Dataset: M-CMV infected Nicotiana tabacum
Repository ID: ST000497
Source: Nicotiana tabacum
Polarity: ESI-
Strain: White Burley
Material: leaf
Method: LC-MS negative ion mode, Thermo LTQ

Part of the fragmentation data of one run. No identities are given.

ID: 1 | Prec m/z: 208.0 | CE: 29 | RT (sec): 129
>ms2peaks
	119.1 <5>
	119.8 <19>
	120.9 <9>
	144.9 <4>
	146.0 <8>
	147.0 <2>
	163.9 <100>
	165.0 <2>
	177.0 <2>
	188.9 <3>
	190.0 <7>
	190.9 <2>
	208.0 <3>

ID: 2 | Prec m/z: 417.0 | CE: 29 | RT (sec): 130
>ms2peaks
	206.9 <1>
	208.0 <100>

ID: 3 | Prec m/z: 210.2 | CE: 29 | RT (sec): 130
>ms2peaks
	118.9 <2>
	120.0 <12>
	121.1 <19>
	122.0 <8>
	145.9 <6>
	146.9 <8>
	148.0 <2>
	162.9 <1>
	164.2 <25>
	165.0 <100>
	165.9 <5>
	177.9 <2>
	190.1 <4>
	191.0 <9>
	192.1 <2>
	210.0 <1>

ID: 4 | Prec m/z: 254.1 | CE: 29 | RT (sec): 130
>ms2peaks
	207.2 <14>
	208.1 <100>
	234.9 <3>

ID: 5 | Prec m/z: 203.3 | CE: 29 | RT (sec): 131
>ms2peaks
	115.9 <27>
	142.0 <11>
	158.9 <100>
	160.0 <4>
	172.9 <3>
	185.9 <10>
	203.0 <9>

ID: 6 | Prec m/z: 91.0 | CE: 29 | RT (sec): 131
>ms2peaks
	58.9 <1>
	71.0 <1>
	90.8 <100>

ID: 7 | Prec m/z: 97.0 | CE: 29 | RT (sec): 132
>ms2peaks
	52.8 <3>
	96.7 <100>

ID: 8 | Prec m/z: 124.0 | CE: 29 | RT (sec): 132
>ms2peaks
	59.9 <4>
	61.7 <100>
	79.2 <26>
	79.8 <53>
	90.8 <2>
	91.8 <3>
	92.7 <2>
	93.8 <1>
	103.9 <6>
	104.9 <13>
	105.7 <5>
	123.7 <27>

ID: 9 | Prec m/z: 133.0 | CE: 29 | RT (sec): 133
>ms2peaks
	88.9 <1>
	114.9 <2>
	132.9 <100>

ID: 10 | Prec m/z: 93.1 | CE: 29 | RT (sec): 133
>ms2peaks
	92.0 <8>
	92.7 <100>

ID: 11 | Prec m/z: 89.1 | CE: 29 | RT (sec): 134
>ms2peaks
	60.9 <1>
	88.7 <100>

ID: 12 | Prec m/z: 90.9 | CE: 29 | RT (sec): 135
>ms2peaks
	88.9 <1>
	90.8 <100>

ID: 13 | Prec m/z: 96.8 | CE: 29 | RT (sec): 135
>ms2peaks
	52.8 <3>
	96.7 <100>

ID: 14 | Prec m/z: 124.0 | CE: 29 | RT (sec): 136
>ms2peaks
	59.7 <3>
	61.8 <100>
	79.7 <94>
	90.8 <2>
	91.7 <5>
	92.8 <5>
	93.8 <1>
	103.8 <7>
	104.9 <13>
	105.8 <4>
	123.8 <31>

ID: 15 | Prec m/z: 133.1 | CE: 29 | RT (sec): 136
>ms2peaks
	115.0 <2>
	133.0 <100>

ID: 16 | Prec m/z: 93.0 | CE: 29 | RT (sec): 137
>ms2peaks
	58.9 <1>
	60.9 <1>
	71.9 <1>
	74.0 <1>
	92.8 <100>

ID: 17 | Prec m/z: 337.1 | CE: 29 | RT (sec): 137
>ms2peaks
	115.8 <1>
	155.0 <1>
	162.9 <6>
	173.0 <100>
	174.0 <3>
	219.0 <2>

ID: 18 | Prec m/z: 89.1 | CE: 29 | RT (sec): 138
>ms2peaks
	74.9 <1>
	76.0 <1>
	88.8 <100>

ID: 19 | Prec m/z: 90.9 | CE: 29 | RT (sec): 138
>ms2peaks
	60.0 <1>
	90.8 <100>

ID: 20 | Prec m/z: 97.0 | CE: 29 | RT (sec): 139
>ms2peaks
	52.7 <3>
	96.7 <100>

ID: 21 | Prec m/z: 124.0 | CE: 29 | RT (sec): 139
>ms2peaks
	59.8 <3>
	61.7 <100>
	78.6 <8>
	79.7 <76>
	90.7 <2>
	91.9 <4>
	92.7 <5>
	103.9 <7>
	104.9 <14>
	105.9 <2>
	123.9 <33>

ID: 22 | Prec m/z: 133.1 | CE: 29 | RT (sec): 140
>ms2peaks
	88.9 <1>
	114.8 <2>
	132.9 <100>

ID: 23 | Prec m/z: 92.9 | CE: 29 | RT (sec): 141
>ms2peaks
	60.9 <1>
	92.8 <100>

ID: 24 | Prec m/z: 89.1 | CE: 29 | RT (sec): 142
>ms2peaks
	70.9 <1>
	75.9 <1>
	88.8 <100>

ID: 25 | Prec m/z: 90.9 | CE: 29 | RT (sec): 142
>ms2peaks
	59.9 <1>
	71.9 <1>
	73.0 <1>
	76.0 <1>
	90.8 <100>

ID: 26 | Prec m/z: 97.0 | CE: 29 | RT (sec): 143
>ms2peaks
	52.6 <100>

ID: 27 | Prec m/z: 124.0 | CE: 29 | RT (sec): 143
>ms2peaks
	59.9 <4>
	61.6 <100>
	77.7 <1>
	79.5 <78>
	80.5 <1>
	91.8 <2>
	92.9 <2>
	96.9 <2>
	103.9 <7>
	104.9 <18>
	105.8 <3>
	123.9 <31>

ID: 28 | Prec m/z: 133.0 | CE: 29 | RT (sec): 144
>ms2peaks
	114.9 <2>
	132.9 <100>

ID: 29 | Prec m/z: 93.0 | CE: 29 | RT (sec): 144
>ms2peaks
	72.9 <1>
	92.7 <100>

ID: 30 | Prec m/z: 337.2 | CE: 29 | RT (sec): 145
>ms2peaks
	163.0 <7>
	172.9 <19>
	190.9 <100>
	191.9 <4>

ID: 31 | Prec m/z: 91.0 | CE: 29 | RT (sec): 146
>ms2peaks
	59.9 <1>
	90.7 <100>

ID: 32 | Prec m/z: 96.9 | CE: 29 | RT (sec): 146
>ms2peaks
	52.7 <3>
	96.8 <100>

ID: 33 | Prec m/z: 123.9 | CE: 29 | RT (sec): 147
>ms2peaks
	59.6 <3>
	61.7 <100>
	79.7 <78>
	91.7 <3>
	92.9 <1>
	103.9 <7>
	104.9 <23>
	105.9 <2>
	123.9 <27>

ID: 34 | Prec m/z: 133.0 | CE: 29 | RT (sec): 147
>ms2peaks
	114.9 <2>
	132.9 <100>

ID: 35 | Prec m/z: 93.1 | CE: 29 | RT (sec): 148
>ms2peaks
	61.9 <1>
	92.8 <100>

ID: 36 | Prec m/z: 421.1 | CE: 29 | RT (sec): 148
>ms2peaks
	277.1 <100>
	278.1 <1>
	319.0 <2>

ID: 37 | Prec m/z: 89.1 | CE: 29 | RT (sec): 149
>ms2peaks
	76.0 <1>
	88.8 <100>

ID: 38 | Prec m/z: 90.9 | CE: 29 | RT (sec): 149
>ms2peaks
	71.0 <1>
	73.0 <1>
	90.8 <100>

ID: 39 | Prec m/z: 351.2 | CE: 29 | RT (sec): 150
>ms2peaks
	100.8 <1>
	112.8 <9>
	174.8 <4>
	231.1 <9>
	240.9 <3>
	242.0 <3>
	243.0 <2>
	249.1 <100>
	250.0 <9>
	267.0 <4>
	291.1 <1>
	333.1 <21>
	334.2 <5>

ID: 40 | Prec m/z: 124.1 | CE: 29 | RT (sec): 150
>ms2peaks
	59.5 <4>
	61.7 <100>
	77.6 <1>
	79.6 <83>
	82.9 <1>
	90.6 <2>
	91.8 <6>
	92.8 <2>
	97.0 <1>
	103.7 <8>
	105.0 <21>
	105.9 <1>
	123.9 <25>

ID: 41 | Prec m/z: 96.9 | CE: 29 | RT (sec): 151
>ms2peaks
	52.8 <3>
	96.7 <100>

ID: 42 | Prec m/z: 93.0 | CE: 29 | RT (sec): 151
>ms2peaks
	72.0 <1>
	92.8 <100>

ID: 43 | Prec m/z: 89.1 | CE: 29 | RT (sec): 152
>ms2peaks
	75.9 <1>
	88.7 <100>

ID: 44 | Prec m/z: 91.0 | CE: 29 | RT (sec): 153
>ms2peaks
	73.0 <1>
	75.9 <1>
	90.6 <100>

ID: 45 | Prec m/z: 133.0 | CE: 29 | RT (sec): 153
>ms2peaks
	88.9 <1>
	114.9 <2>
	133.0 <100>

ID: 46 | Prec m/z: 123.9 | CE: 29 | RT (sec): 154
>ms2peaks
	59.8 <4>
	61.7 <100>
	79.5 <76>
	90.9 <1>
	92.0 <7>
	92.9 <4>
	94.9 <1>
	103.9 <7>
	104.9 <19>
	106.1 <2>
	121.1 <2>
	123.9 <45>

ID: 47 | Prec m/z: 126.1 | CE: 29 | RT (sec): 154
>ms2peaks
	124.9 <18>
	125.9 <100>

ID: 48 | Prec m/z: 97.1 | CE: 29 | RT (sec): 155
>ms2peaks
	52.7 <3>
	96.8 <100>

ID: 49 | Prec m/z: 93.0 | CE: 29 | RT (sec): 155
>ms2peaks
	91.8 <6>
	92.8 <100>

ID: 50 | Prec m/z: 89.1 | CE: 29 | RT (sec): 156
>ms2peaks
	59.9 <1>
	88.7 <100>

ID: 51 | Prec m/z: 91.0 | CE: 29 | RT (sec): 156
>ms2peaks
	89.8 <10>
	90.8 <100>
